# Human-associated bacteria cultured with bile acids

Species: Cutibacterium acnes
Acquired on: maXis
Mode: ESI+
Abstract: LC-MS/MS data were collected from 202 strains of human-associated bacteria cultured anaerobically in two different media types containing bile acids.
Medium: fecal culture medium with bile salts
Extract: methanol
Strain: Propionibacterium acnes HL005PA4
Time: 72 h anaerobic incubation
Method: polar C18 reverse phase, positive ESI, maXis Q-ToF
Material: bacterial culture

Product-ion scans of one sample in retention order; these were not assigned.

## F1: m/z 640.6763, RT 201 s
493.5779, 6; 421.1708, 8; 292.1280, 39; 258.1113, 9; 181.0969, 48; 147.0436, 10; 137.0782, 9; 136.0754, 100; 119.0483, 9; 86.0960, 23

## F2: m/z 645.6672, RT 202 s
644.0142, 45; 643.0203, 11; 642.3477, 23; 334.0603, 19; 333.0612, 100; 292.1321, 11; 284.1499, 11; 231.1695, 15; 136.0739, 27; 101.0734, 12

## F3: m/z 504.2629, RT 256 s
504.2608, 100; 488.2590, 6; 451.8320, 7; 422.2468, 7; 422.2299, 6; 409.2078, 6; 387.7122, 8; 343.0224, 6; 168.9241, 6; 79.0553, 8

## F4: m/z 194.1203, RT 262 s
190.0450, 6; 136.0433, 4; 135.0439, 100; 124.0500, 5; 118.9301, 12; 109.9557, 6; 107.0482, 49; 98.0381, 6; 95.0850, 7; 77.0409, 7

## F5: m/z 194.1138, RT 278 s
194.1163, 24; 154.9409, 22; 136.0428, 13; 135.0439, 100; 111.0621, 10; 107.0470, 54; 106.0713, 13; 95.0644, 11; 91.0536, 12; 79.0709, 12

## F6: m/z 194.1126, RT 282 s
194.1147, 14; 180.9064, 10; 177.0765, 8; 175.9707, 9; 136.0470, 16; 135.0943, 8; 135.0419, 100; 122.0323, 7; 107.0475, 47; 92.9471, 6

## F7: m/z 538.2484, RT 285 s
538.2563, 100; 522.2191, 13; 521.2444, 23; 520.2350, 45; 502.2153, 13; 426.7325, 12; 355.0415, 12; 288.9332, 14; 142.9347, 12; 122.0351, 12

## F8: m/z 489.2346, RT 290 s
465.2483, 47; 463.2306, 17; 454.2662, 32; 453.2589, 100; 451.2359, 18; 447.2372, 51; 445.2396, 20; 431.2802, 26; 82.9427, 21; 80.9468, 75

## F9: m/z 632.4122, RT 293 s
466.2543, 8; 465.2529, 26; 448.2430, 5; 447.2423, 12; 431.2782, 16; 374.2772, 7; 373.2722, 25; 357.2695, 6; 356.2661, 30; 355.2639, 100

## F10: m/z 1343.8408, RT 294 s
842.5798, 2; 841.5709, 15; 840.5690, 48; 839.5653, 100; 449.2844, 2; 433.2825, 2; 432.2793, 10; 431.2769, 39

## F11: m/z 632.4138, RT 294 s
483.2610, 5; 466.2578, 7; 465.2516, 28; 448.2419, 6; 447.2437, 20; 431.2773, 29; 373.2749, 26; 356.2654, 36; 355.2638, 100; 337.2504, 6

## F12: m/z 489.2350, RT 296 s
489.2300, 23; 465.2520, 100; 454.2608, 20; 453.2577, 70; 447.2405, 50; 433.2450, 23; 431.2741, 74; 429.2267, 21; 179.0348, 17; 80.9479, 46

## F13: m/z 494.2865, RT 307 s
494.2865, 100; 447.2293, 16; 429.5214, 13; 388.9699, 11; 370.9422, 12; 328.8083, 12; 322.9204, 12; 299.1572, 12; 262.1977, 14; 220.8831, 13

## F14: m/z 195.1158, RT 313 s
188.9215, 7; 180.0952, 7; 165.0197, 6; 151.0621, 12; 135.0442, 100; 131.9481, 6; 124.1150, 8; 121.0796, 6; 110.0032, 6; 107.0477, 52

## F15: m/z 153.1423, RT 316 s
153.1384, 100; 136.9311, 11; 119.0630, 11; 111.0931, 24; 98.9904, 12; 98.0822, 18; 96.0803, 17; 96.0379, 11; 93.0426, 18; 82.0648, 13

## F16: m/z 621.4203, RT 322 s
558.0139, 44; 541.0068, 20; 540.0072, 100; 477.9923, 39; 475.9913, 19; 455.9848, 22; 415.9718, 18; 393.9709, 16; 331.9512, 8; 329.9597, 9

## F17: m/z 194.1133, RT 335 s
171.0274, 9; 151.9407, 7; 136.0462, 7; 135.0455, 100; 108.0523, 8; 107.0878, 8; 107.0485, 46; 105.0447, 15; 95.0480, 8; 84.9592, 7

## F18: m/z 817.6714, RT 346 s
817.6647, 11; 662.7795, 9; 514.2565, 8; 382.9675, 9; 334.9246, 9; 299.1208, 8; 254.9535, 9; 226.9505, 12; 184.0728, 100; 124.9982, 8

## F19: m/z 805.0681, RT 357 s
608.4194, 2; 434.2955, 3; 433.2922, 14; 417.2881, 2; 416.2851, 21; 415.2818, 100; 357.2797, 2

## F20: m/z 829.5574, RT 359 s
829.5533, 8; 439.2711, 5; 438.2682, 22; 438.1961, 8; 437.2638, 100; 437.1947, 21; 435.2425, 7; 415.2907, 4; 185.0802, 4; 184.0730, 22

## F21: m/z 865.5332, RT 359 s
475.2340, 23; 474.2450, 22; 473.2419, 100; 473.1833, 7; 438.2664, 10; 437.2644, 37; 433.3018, 8; 356.1737, 5; 337.2753, 5; 80.9465, 13

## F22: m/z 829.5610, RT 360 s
829.5580, 10; 758.5137, 4; 755.5212, 4; 439.2657, 7; 438.2671, 33; 438.2011, 6; 437.2650, 100; 437.1945, 19; 415.2879, 5; 184.0749, 42

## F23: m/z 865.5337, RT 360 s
476.2454, 11; 475.2368, 39; 474.2540, 18; 473.2417, 100; 438.2696, 10; 437.2628, 31; 357.2858, 6; 147.1184, 5; 82.9445, 18; 80.9467, 21

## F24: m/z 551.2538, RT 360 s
505.2475, 11; 455.2745, 16; 438.2650, 30; 437.2650, 100; 431.2517, 9; 415.2786, 12; 410.4541, 9; 357.2797, 9; 158.9731, 9; 140.0658, 14

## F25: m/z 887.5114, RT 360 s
851.5239, 17; 845.5152, 17; 843.4965, 14; 544.2773, 17; 500.2556, 16; 497.2234, 33; 496.2267, 37; 495.2238, 100; 437.2632, 78; 415.2753, 14

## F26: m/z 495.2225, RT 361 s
495.2194, 9; 455.2723, 11; 438.2630, 44; 437.2659, 100; 417.2139, 11; 396.2191, 10; 361.1816, 12; 253.1039, 10; 176.9937, 15; 136.0777, 11

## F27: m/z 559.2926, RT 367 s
528.2164, 7; 335.0716, 13; 313.8100, 7; 301.2635, 10; 299.2574, 100; 220.9780, 7; 187.1707, 8; 155.0105, 27; 142.9423, 8; 128.9508, 11

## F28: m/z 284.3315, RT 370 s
284.3336, 100; 240.2655, 6; 236.8767, 8; 221.0179, 6; 220.8723, 5; 201.8710, 11; 198.8945, 5; 184.9835, 5; 171.0860, 9; 165.9893, 8

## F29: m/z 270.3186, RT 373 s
270.3186, 100; 254.2443, 10; 195.1385, 9; 186.2204, 41; 185.2002, 6; 184.2061, 8; 184.1257, 6; 143.0026, 6; 96.9592, 8

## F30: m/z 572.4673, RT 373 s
572.4725, 100; 451.2145, 9; 415.2209, 9; 402.2771, 8; 384.8529, 10; 316.9110, 8; 196.1402, 8; 179.1243, 10; 170.8989, 8; 128.9535, 13

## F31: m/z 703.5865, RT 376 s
537.1991, 11; 513.7053, 14; 504.5017, 11; 466.3109, 11; 378.9051, 11; 259.9322, 11; 226.9535, 58; 184.0724, 100; 181.1195, 11; 125.0005, 11

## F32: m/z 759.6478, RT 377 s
756.0833, 5; 701.0104, 7; 688.6348, 7; 683.1056, 5; 385.2398, 7; 304.8955, 5; 226.9515, 9; 185.0740, 19; 184.0735, 100; 80.9485, 6

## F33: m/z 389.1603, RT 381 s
323.0777, 67; 305.0666, 36; 287.0558, 44; 269.0418, 16; 247.0474, 100; 229.0335, 53; 212.0262, 26; 211.0260, 27; 184.8860, 25; 90.9742, 19

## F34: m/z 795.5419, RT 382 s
795.5441, 100; 271.8810, 10; 264.9308, 16; 256.9645, 10; 226.9499, 17; 200.9546, 18; 184.0727, 44; 183.9769, 10; 146.9821, 19; 128.9545, 10

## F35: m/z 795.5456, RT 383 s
795.5441, 100; 782.6351, 11; 642.3359, 11; 386.8858, 12; 241.0823, 10; 238.9377, 11; 184.0725, 25; 177.0573, 11; 138.0572, 12; 125.0014, 12

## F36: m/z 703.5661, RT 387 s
428.8751, 3; 383.2878, 3; 365.1377, 14; 362.8570, 6; 344.2257, 3; 226.9518, 21; 184.0733, 100; 158.9641, 13; 124.9978, 7; 86.0995, 6

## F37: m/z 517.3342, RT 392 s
517.3321, 100; 515.2192, 8; 459.3272, 20; 431.2250, 7; 394.3553, 10; 363.2035, 8; 246.0355, 11; 242.8472, 22; 226.8814, 10; 128.9565, 13

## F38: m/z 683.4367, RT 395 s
683.4376, 100; 614.3938, 12; 343.2128, 8; 342.2069, 11; 341.0217, 9; 262.1114, 8; 200.9508, 18; 195.1370, 9; 184.0728, 11; 128.9514, 11

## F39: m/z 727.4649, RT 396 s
685.5026, 4; 667.4949, 5; 666.4852, 12; 542.4891, 17; 520.5079, 4; 252.8696, 4; 226.9509, 10; 184.0734, 100; 125.0014, 8; 86.0966, 4

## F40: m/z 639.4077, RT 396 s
639.4046, 100; 637.3987, 6; 601.3129, 7; 478.2694, 7; 295.8678, 8; 280.2332, 9; 216.0980, 6; 158.9659, 12; 157.1064, 7; 140.9554, 8

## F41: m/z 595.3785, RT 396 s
595.3842, 100; 593.4658, 7; 592.4081, 8; 320.8573, 10; 312.1501, 9; 289.1466, 8; 252.8865, 21; 213.0536, 12; 200.9482, 14; 158.9659, 12

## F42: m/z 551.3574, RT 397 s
551.3553, 100; 549.3773, 10; 417.1933, 10; 351.0456, 10; 345.2360, 17; 283.2663, 8; 229.0420, 9; 216.0619, 10; 184.8902, 10; 184.0753, 9

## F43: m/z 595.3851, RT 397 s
595.3818, 100; 593.3676, 10; 573.3709, 13; 563.8410, 9; 346.7993, 10; 321.8649, 8; 293.1796, 10; 271.8708, 8; 184.8865, 27; 135.0047, 8

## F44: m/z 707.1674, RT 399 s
707.1690, 24; 186.0780, 4; 185.0782, 9; 184.0728, 100; 124.9977, 2; 86.0946, 3

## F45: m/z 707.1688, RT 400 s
707.1639, 27; 226.9515, 3; 200.9462, 2; 185.0774, 8; 184.0727, 100; 86.0947, 3

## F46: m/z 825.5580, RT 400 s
825.5576, 43; 766.5678, 3; 765.5946, 6; 764.6022, 7; 643.5929, 3; 640.6017, 11; 305.9799, 4; 184.0735, 100; 158.9614, 3; 86.0964, 8

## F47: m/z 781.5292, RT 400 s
781.5261, 100; 723.5408, 8; 722.5440, 10; 598.5469, 12; 310.9226, 11; 226.9512, 6; 184.0727, 55; 146.9832, 14; 124.9997, 6; 99.0804, 6

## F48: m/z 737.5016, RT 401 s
737.5034, 77; 735.5580, 5; 735.4547, 5; 682.4952, 4; 598.3420, 4; 401.3000, 4; 226.9478, 4; 185.0803, 14; 184.0721, 100; 127.0018, 4

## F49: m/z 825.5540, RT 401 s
825.5460, 25; 823.6574, 5; 766.5773, 6; 765.5936, 8; 764.5866, 15; 642.5590, 7; 640.6058, 5; 186.0740, 5; 184.0732, 100; 86.0964, 8

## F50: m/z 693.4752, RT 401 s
693.4748, 100; 691.4742, 3; 689.6305, 7; 317.1525, 3; 282.2839, 5; 260.8981, 3; 226.9457, 6; 216.9238, 10; 171.0647, 3; 128.9493, 4

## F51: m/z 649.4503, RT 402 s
649.4478, 100; 400.8341, 3; 385.2022, 3; 384.8328, 2; 306.2048, 2; 265.2756, 7; 264.2689, 16; 242.9356, 3; 187.1453, 4; 140.9709, 2

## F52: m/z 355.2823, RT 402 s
355.2836, 100; 241.0943, 8; 181.1227, 6; 129.0693, 6; 119.0523, 7; 105.0661, 6; 101.0414, 6; 90.9762, 13; 87.0291, 7; 86.0941, 5

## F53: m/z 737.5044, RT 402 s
737.5035, 31; 681.4938, 7; 673.4873, 8; 575.5226, 7; 264.9251, 11; 226.9463, 7; 185.0764, 9; 184.0730, 100; 158.9677, 6; 125.0022, 13

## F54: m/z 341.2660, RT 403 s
341.2655, 100; 264.2640, 11; 215.0263, 10; 163.1480, 16; 128.1431, 10; 121.1033, 9; 111.0807, 15; 86.0953, 14; 84.0890, 9; 83.0872, 16

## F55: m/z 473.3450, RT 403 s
473.3455, 100; 387.3277, 4; 278.9352, 3; 233.0829, 3; 200.9538, 15; 184.8866, 7; 148.0753, 4; 135.0031, 3; 107.0803, 4; 90.9750, 6

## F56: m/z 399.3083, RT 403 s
399.3077, 100; 338.2007, 8; 270.1797, 7; 264.2656, 17; 233.1490, 7; 186.9610, 8; 184.0734, 7; 158.9630, 6; 129.0168, 7; 113.0924, 6

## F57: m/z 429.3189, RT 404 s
429.3187, 100; 359.2155, 6; 342.0266, 4; 305.2209, 6; 226.9514, 18; 181.1010, 6; 158.9633, 48; 154.9895, 4; 98.9844, 5; 90.9769, 56

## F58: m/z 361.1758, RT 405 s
226.9512, 21; 222.9824, 8; 207.1117, 19; 189.1282, 11; 187.1182, 14; 158.9655, 38; 158.1686, 14; 90.9760, 100

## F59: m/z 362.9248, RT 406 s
361.2758, 14; 361.1540, 13; 264.2693, 14; 226.9563, 27; 184.0717, 20; 182.8940, 8; 161.0502, 9; 158.9627, 19; 151.1548, 9; 90.9768, 100

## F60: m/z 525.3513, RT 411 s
525.3522, 100; 522.5287, 30; 407.2331, 15; 323.1682, 15; 320.8640, 25; 252.8797, 42; 246.1254, 14; 196.9996, 14; 184.8876, 23; 90.9751, 19

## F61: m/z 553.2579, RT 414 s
553.2536, 100; 550.6352, 13; 540.3304, 4; 284.2657, 4; 283.2817, 4; 264.2737, 4; 261.1233, 5; 217.1903, 5; 184.8863, 5; 158.9660, 11

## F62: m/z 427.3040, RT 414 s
427.2998, 76; 357.2374, 7; 297.1113, 7; 244.8402, 8; 226.9472, 16; 184.8874, 9; 158.9640, 45; 153.0513, 8; 123.0374, 8; 90.9760, 100

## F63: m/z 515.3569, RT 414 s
515.3554, 100; 283.2627, 15; 257.2673, 8; 256.2659, 32; 252.8689, 9; 247.0523, 9; 222.8893, 9; 184.8883, 24; 91.0524, 9; 90.9758, 8

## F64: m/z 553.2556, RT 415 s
553.2564, 100; 551.3415, 2; 550.6261, 7; 437.2691, 2; 420.1921, 4; 419.1876, 11; 262.9917, 2; 216.9216, 3; 158.9626, 3; 90.9763, 4

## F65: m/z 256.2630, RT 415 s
256.2611, 100; 254.0366, 6; 238.1178, 6; 195.1124, 12; 156.1757, 5; 102.0907, 20; 89.0793, 6; 88.0734, 11; 86.1038, 6; 81.0704, 4

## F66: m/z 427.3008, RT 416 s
427.3014, 100; 425.2923, 18; 425.0513, 9; 382.2373, 7; 285.0749, 11; 226.9510, 14; 185.0592, 7; 158.9646, 50; 151.1460, 7; 90.9766, 74

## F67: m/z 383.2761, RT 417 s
383.2782, 100; 311.2065, 12; 269.2260, 10; 264.2745, 16; 237.2282, 10; 213.1747, 10; 184.0744, 19; 159.1035, 11; 143.1271, 11; 127.0947, 9

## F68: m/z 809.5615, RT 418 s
809.5592, 58; 751.5809, 12; 750.5794, 21; 626.5857, 38; 336.9275, 11; 268.9478, 7; 226.9484, 10; 200.9503, 12; 184.0737, 100; 86.0950, 11

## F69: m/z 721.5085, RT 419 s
721.5028, 100; 542.4906, 19; 378.9142, 20; 310.9279, 59; 242.9431, 21; 240.1682, 14; 226.9532, 16; 200.9519, 21; 184.0713, 96; 174.9524, 35

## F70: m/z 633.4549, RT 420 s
633.4543, 100; 451.2583, 6; 354.2461, 5; 294.9500, 5; 294.8643, 14; 264.2682, 18; 226.9522, 85; 158.9629, 57; 101.0659, 5; 90.9765, 17

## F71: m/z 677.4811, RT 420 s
677.4874, 54; 675.4387, 5; 537.5165, 5; 336.9244, 23; 320.8683, 6; 299.2336, 5; 292.2938, 5; 226.9536, 10; 200.9514, 100; 149.1279, 6

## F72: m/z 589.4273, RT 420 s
589.4301, 100; 587.8793, 7; 587.5500, 12; 571.2899, 7; 559.3657, 5; 420.9190, 6; 352.9705, 5; 252.8696, 9; 184.8892, 12; 85.0677, 9

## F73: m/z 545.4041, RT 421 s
545.4052, 100; 497.1615, 4; 365.2981, 4; 294.8912, 5; 226.9519, 6; 201.9528, 6; 200.9489, 12; 161.0185, 4; 129.0813, 5; 81.0672, 4

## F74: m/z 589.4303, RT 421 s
589.4359, 100; 386.2713, 13; 337.2006, 8; 320.8639, 28; 318.8708, 10; 304.9134, 9; 290.1718, 8; 252.8758, 35; 217.0431, 8; 200.9542, 15

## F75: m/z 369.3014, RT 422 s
369.3011, 100; 367.4146, 4; 315.1909, 3; 284.0316, 4; 283.0324, 3; 216.1216, 3; 186.8879, 4; 184.8884, 11; 132.1049, 4; 128.9538, 4

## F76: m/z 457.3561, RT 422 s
457.3552, 100; 454.7693, 4; 325.0228, 5; 315.1583, 5; 252.8785, 6; 237.1116, 4; 233.0834, 6; 194.0526, 4; 184.8893, 21; 80.9482, 4
